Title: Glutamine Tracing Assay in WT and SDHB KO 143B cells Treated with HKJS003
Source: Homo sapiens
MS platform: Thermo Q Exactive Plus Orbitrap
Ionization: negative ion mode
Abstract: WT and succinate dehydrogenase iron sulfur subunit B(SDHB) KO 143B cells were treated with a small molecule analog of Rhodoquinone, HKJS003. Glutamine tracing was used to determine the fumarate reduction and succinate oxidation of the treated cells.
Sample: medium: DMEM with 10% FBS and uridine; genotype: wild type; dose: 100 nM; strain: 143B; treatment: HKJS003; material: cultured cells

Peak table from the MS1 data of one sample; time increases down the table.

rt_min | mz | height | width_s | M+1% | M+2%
8.35 | 124.015 | 1.5e5 | 4 | - | -
8.35 | 515.151 | 1.3e5 | 13 | - | -
8.35 | 117.074 | 1.1e5 | 23 | - | -
8.35 | 145.086 | 8.3e4 | 6 | - | -
8.35 | 452.137 | 8.0e4 | 17 | - | -
8.35 | 698.079 | 7.6e4 | 13 | 23 | -
8.35 | 418.001 | 7.2e4 | 6 | - | -
8.35 | 213.149 | 6.4e4 | 6 | - | -
8.37 | 152.081 | 4.9e5 | 7 | - | -
8.37 | 176.059 | 3.8e5 | 7 | - | -
8.37 | 232.059 | 2.9e5 | 9 | - | -
8.37 | 135.052 | 2.8e5 | 13 | - | -
8.37 | 507.151 | 1.2e5 | 16 | 18 | -
8.37 | 318.088 | 1.2e5 | 8 | - | -
8.37 | 99.044 | 1.0e5 | 17 | - | -
8.37 | 137.053 | 1.0e5 | 6 | - | -
8.37 | 286.978 | 8.9e4 | 14 | - | -
8.37 | 282.112 | 7.9e4 | 24 | - | -
8.37 | 169.123 | 7.4e4 | 6 | - | -
8.37 | 102.018 | 6.2e4 | 7 | - | -
8.37 | 310.107 | 5.7e4 | 6 | - | -
8.39 | 149.076 | 5.0e5 | 11 | - | -
8.39 | 164.071 | 3.1e5 | 201 | - | -
8.39 | 136.055 | 1.8e5 | 6 | - | -
8.39 | 235.075 | 1.2e5 | 11 | - | -
8.39 | 154.086 | 1.1e5 | 23 | - | -
8.39 | 236.079 | 1.1e5 | 10 | - | -
8.39 | 234.066 | 9.9e4 | 11 | - | -
8.39 | 309.110 | 8.8e4 | 17 | - | -
8.39 | 235.069 | 8.4e4 | 10 | - | -
8.39 | 375.950 | 7.1e4 | 10 | - | -
8.39 | 319.085 | 7.0e4 | 6 | - | -
8.40 | 302.100 | 4.8e5 | 11 | 12 | 19
8.40 | 466.124 | 2.3e5 | 8 | 29 | -
8.42 | 129.031 | 3.5e5 | 14 | - | -
8.42 | 171.042 | 1.3e5 | 10 | - | -
8.42 | 326.131 | 1.3e5 | 17 | - | -
8.42 | 163.051 | 1.3e5 | 8 | - | -
8.42 | 152.097 | 1.2e5 | 8 | - | -
8.42 | 91.039 | 9.2e4 | 6 | - | -
8.42 | 161.056 | 8.5e4 | 10 | - | -
8.42 | 494.190 | 8.4e4 | 8 | - | -
8.42 | 368.135 | 8.1e4 | 7 | - | -
8.42 | 474.132 | 7.8e4 | 18 | - | -
8.42 | 83.013 | 7.5e4 | 7 | - | -
8.42 | 295.094 | 7.0e4 | 27 | - | -
8.42 | 313.072 | 6.9e4 | 8 | - | -
8.42 | 369.133 | 5.9e4 | 7 | - | -
8.42 | 502.198 | 1.2e5 | 6 | - | -
8.42 | 326.038 | 8.2e4 | 20 | - | -
8.44 | 93.008 | 4.9e5 | 7 | - | -
8.44 | 133.039 | 3.7e5 | 13 | - | -
8.44 | 146.035 | 3.2e5 | 6 | - | -
8.44 | 113.035 | 2.7e5 | 23 | - | -
8.44 | 116.024 | 2.7e5 | 6 | - | -
8.44 | 158.046 | 2.6e5 | 10 | - | -
8.44 | 138.066 | 2.5e5 | 10 | - | -
8.44 | 123.019 | 2.2e5 | 7 | - | -
8.44 | 183.067 | 1.9e5 | 7 | - | -
8.44 | 120.019 | 1.9e5 | 4 | - | -
8.44 | 166.061 | 1.8e5 | 9 | - | -
8.44 | 138.030 | 1.8e5 | 9 | - | -
8.44 | 146.054 | 1.8e5 | 4 | - | -
8.44 | 139.050 | 1.7e5 | 11 | - | -
8.44 | 158.071 | 1.7e5 | 6 | - | -
8.44 | 200.094 | 1.6e5 | 9 | - | -
8.44 | 159.030 | 1.6e5 | 6 | - | -
8.44 | 135.030 | 1.6e5 | 7 | - | -
8.44 | 164.082 | 1.3e5 | 11 | - | -
8.44 | 151.050 | 1.2e5 | 9 | - | -
8.44 | 211.073 | 1.1e5 | 7 | - | -
8.44 | 116.927 | 9.9e4 | 11 | - | -
8.44 | 127.014 | 9.1e4 | 14 | - | -
8.44 | 176.082 | 9.0e4 | 10 | - | -
8.44 | 231.088 | 8.7e4 | 6 | - | -
8.44 | 126.019 | 8.1e4 | 7 | - | -
8.44 | 264.101 | 7.8e4 | 6 | - | -
8.44 | 172.051 | 7.7e4 | 7 | - | -
8.44 | 97.028 | 7.3e4 | 7 | - | -
8.44 | 237.050 | 7.0e4 | 4 | - | -
8.44 | 221.068 | 6.1e4 | 4 | - | -
8.44 | 273.111 | 5.9e4 | 4 | - | -
8.44 | 266.090 | 1.0e5 | 17 | - | -
8.44 | 432.090 | 7.6e4 | 9 | - | -
8.46 | 74.023 | 3.5e5 | 6 | - | -
8.46 | 437.105 | 2.9e5 | 9 | 22 | -
8.46 | 160.051 | 2.6e5 | 7 | - | -
8.46 | 173.046 | 2.6e5 | 6 | - | -
8.46 | 210.078 | 2.2e5 | 10 | - | -
8.46 | 96.055 | 1.6e5 | 10 | - | -
8.46 | 156.056 | 1.4e5 | 6 | - | -
8.46 | 134.071 | 1.4e5 | 7 | - | -
8.46 | 212.094 | 1.2e5 | 9 | - | -
8.46 | 89.013 | 1.1e5 | 10 | - | -
8.46 | 228.990 | 6.8e4 | 17 | - | -
8.46 | 111.044 | 6.7e4 | 9 | - | -
8.47 | 431.092 | 3.6e5 | 10 | - | -
8.47 | 458.091 | 8.6e4 | 7 | - | -
8.47 | 230.068 | 6.0e4 | 6 | - | -
8.49 | 265.083 | 3.0e5 | 10 | - | -
8.49 | 341.109 | 1.1e5 | 10 | - | -
8.49 | 100.984 | 1.1e5 | 16 | - | -
8.49 | 264.077 | 1.0e5 | 13 | - | -
8.49 | 74.993 | 9.6e4 | 17 | - | -
8.49 | 333.060 | 8.5e4 | 17 | - | -
8.49 | 227.992 | 8.2e4 | 8 | - | -
8.49 | 148.062 | 7.1e4 | 7 | - | -
8.49 | 173.118 | 5.8e4 | 6 | - | -
8.49 | 349.049 | 5.7e4 | 10 | - | -
8.51 | 262.070 | 2.4e5 | 11 | - | -
8.51 | 321.131 | 7.5e4 | 17 | - | -
8.51 | 91.039 | 7.0e4 | 6 | - | -
8.51 | 333.076 | 4.3e5 | 17 | - | -
8.51 | 296.942 | 8.7e4 | 18 | - | -
8.51 | 266.083 | 6.7e4 | 6 | - | -
8.53 | 334.073 | 2.2e5 | 15 | - | -
8.53 | 264.083 | 2.1e5 | 10 | - | -
8.53 | 645.178 | 1.7e5 | 13 | - | -
8.53 | 153.066 | 1.5e5 | 6 | - | -
8.53 | 185.118 | 1.2e5 | 16 | - | -
8.53 | 267.087 | 8.7e4 | 10 | - | -
8.53 | 193.035 | 8.2e4 | 6 | - | -
8.53 | 213.149 | 6.6e4 | 10 | - | -
8.54 | 662.143 | 6.6e4 | 13 | 67 | -
8.54 | 267.093 | 6.1e4 | 10 | - | -
8.56 | 640.161 | 2.4e5 | 13 | - | -
8.56 | 141.091 | 7.8e4 | 18 | - | -
8.56 | 140.071 | 7.0e4 | 7 | - | -
8.56 | 311.058 | 6.4e4 | 6 | - | -
8.56 | 619.176 | 3.5e5 | 10 | - | -
8.56 | 641.159 | 2.6e5 | 13 | 36 | 10
8.56 | 637.286 | 2.2e5 | 13 | - | -
8.56 | 646.175 | 2.1e5 | 13 | 52 | 14
8.56 | 243.062 | 1.2e5 | 12 | - | -
8.58 | 623.270 | 2.7e5 | 13 | - | -
8.58 | 286.061 | 2.4e5 | 11 | - | -
8.58 | 152.534 | 2.0e5 | 11 | - | -
8.58 | 312.072 | 1.7e5 | 13 | - | -
8.58 | 170.996 | 1.4e5 | 13 | - | -
8.58 | 155.541 | 1.3e5 | 11 | - | -
8.58 | 646.285 | 8.4e4 | 14 | 55 | -
8.58 | 311.123 | 6.5e4 | 13 | - | -
8.59 | 624.192 | 3.4e5 | 11 | 42 | 16
8.59 | 623.195 | 3.3e5 | 9 | - | -
8.59 | 604.238 | 8.3e4 | 13 | - | -
8.61 | 148.045 | 3.6e5 | 6 | - | -
8.61 | 155.042 | 3.1e5 | 9 | - | -
8.61 | 624.268 | 1.8e5 | 13 | 36 | -
8.61 | 618.253 | 1.7e5 | 14 | 58 | 28
8.61 | 638.284 | 1.4e5 | 13 | 39 | -
8.61 | 182.964 | 1.2e5 | 16 | - | -
8.61 | 609.254 | 9.8e4 | 14 | - | -
8.61 | 614.160 | 9.6e4 | 10 | 53 | -
8.61 | 636.142 | 7.8e4 | 10 | - | -
8.61 | 223.074 | 7.7e4 | 3 | - | -
8.61 | 329.031 | 6.2e4 | 11 | - | -
8.61 | 411.019 | 6.0e4 | 13 | - | -
8.61 | 278.103 | 4.0e5 | 13 | - | -
8.61 | 618.178 | 3.9e5 | 10 | - | -
8.61 | 632.269 | 1.6e5 | 13 | 55 | -
8.61 | 620.175 | 1.4e5 | 11 | 37 | 27
8.61 | 613.161 | 1.4e5 | 10 | - | -
8.61 | 288.066 | 1.4e5 | 14 | - | -
8.61 | 273.086 | 1.4e5 | 10 | - | -
8.61 | 652.301 | 1.2e5 | 14 | - | -
8.61 | 635.144 | 8.3e4 | 13 | - | -
8.61 | 610.253 | 7.0e4 | 13 | 42 | -
8.63 | 328.059 | 3.6e5 | 17 | - | -
8.63 | 293.083 | 1.7e5 | 14 | - | -
8.63 | 291.084 | 1.3e5 | 8 | - | -
8.63 | 259.095 | 1.1e5 | 13 | - | -
8.63 | 77.773 | 1.1e5 | 11 | - | -
8.63 | 242.104 | 9.8e4 | 13 | - | -
8.63 | 329.055 | 9.1e4 | 17 | - | -
8.63 | 344.080 | 7.3e4 | 8 | - | -
8.63 | 371.060 | 7.2e4 | 7 | - | -
8.63 | 242.068 | 6.4e4 | 4 | - | -
8.63 | 260.092 | 6.0e4 | 13 | - | -
8.63 | 309.069 | 2.7e5 | 12 | - | -
8.63 | 294.080 | 1.2e5 | 10 | - | -
8.63 | 254.079 | 9.9e4 | 10 | - | -
8.65 | 152.052 | 4.7e5 | 7 | - | -
8.65 | 198.078 | 4.2e5 | 21 | - | -
8.65 | 177.077 | 3.9e5 | 6 | - | -
8.65 | 125.035 | 3.8e5 | 11 | - | -
8.65 | 146.072 | 3.5e5 | 8 | - | -
8.65 | 146.035 | 3.4e5 | 23 | - | -
8.65 | 115.014 | 2.8e5 | 4 | - | -
8.65 | 138.030 | 2.4e5 | 24 | - | -
8.65 | 228.089 | 2.0e5 | 6 | - | -
8.65 | 126.030 | 1.6e5 | 10 | - | -
8.65 | 160.007 | 1.5e5 | 9 | - | -
8.65 | 311.118 | 1.4e5 | 13 | - | -
8.65 | 651.301 | 1.4e5 | 14 | - | -
8.65 | 229.084 | 1.4e5 | 5 | - | -
8.65 | 143.045 | 1.4e5 | 10 | - | -
8.65 | 225.099 | 1.3e5 | 17 | - | -
8.65 | 117.018 | 1.2e5 | 16 | - | -
8.65 | 165.040 | 1.1e5 | 7 | - | -
8.65 | 177.033 | 9.9e4 | 13 | - | -
